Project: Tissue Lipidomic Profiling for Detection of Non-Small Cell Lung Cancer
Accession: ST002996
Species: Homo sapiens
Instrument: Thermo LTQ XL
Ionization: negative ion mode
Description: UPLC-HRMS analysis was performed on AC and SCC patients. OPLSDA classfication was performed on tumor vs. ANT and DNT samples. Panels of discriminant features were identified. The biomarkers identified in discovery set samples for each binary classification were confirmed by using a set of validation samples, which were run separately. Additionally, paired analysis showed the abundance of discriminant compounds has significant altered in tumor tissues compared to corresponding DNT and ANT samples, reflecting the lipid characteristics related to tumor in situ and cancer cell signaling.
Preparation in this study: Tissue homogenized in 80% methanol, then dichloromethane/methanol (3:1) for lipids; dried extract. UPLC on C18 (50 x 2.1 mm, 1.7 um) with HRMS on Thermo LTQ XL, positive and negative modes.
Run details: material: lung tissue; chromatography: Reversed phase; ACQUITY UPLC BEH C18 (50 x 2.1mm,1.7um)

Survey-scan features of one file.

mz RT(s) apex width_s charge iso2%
449.3630 128 3.1e5 10 1 -
381.1731 128 2.9e5 9 - -
433.3312 128 2.5e5 8 - -
575.4672 128 2.3e5 14 1 -
768.4806 128 2.1e5 6 - -
383.3157 128 2.1e5 7 - -
491.3724 128 2.0e5 9 1 -
796.5114 128 1.8e5 8 1 -
459.1284 128 1.7e5 13 - -
517.3888 128 1.6e5 13 - -
814.5216 128 1.5e5 8 - -
567.4619 128 1.5e5 11 - -
456.1286 128 1.4e5 10 - -
217.0474 128 1.4e5 23 - -
325.2741 128 1.3e5 7 - -
622.4072 128 1.2e5 11 - -
355.3212 128 1.2e5 11 - -
288.9344 128 1.0e5 29 - -
215.0317 128 7.6e4 14 - -
327.2896 128 6.2e4 8 - -
139.9974 128 5.6e4 11 - -
462.3253 129 3.0e5 11 1 -
393.2770 129 1.4e5 14 - -
835.5117 129 1.4e5 16 1 -
221.1537 129 1.3e5 15 - -
457.1281 129 1.3e5 13 - -
231.0864 129 9.8e4 15 - -
245.1022 129 9.5e4 18 - -
321.2192 129 9.3e4 19 - -
221.0112 129 6.9e4 17 - -
167.0197 129 6.3e4 15 - -
509.3432 130 3.7e5 14 - -
458.3298 130 1.0e5 17 - -
827.5073 130 9.5e4 15 - -
468.1347 130 8.2e4 19 - -
252.0726 130 7.1e4 11 - -
162.8919 130 6.2e4 12 - -
167.0084 130 5.6e4 16 - -
226.0357 130 5.5e4 10 - -
136.8901 130 4.9e4 16 - -
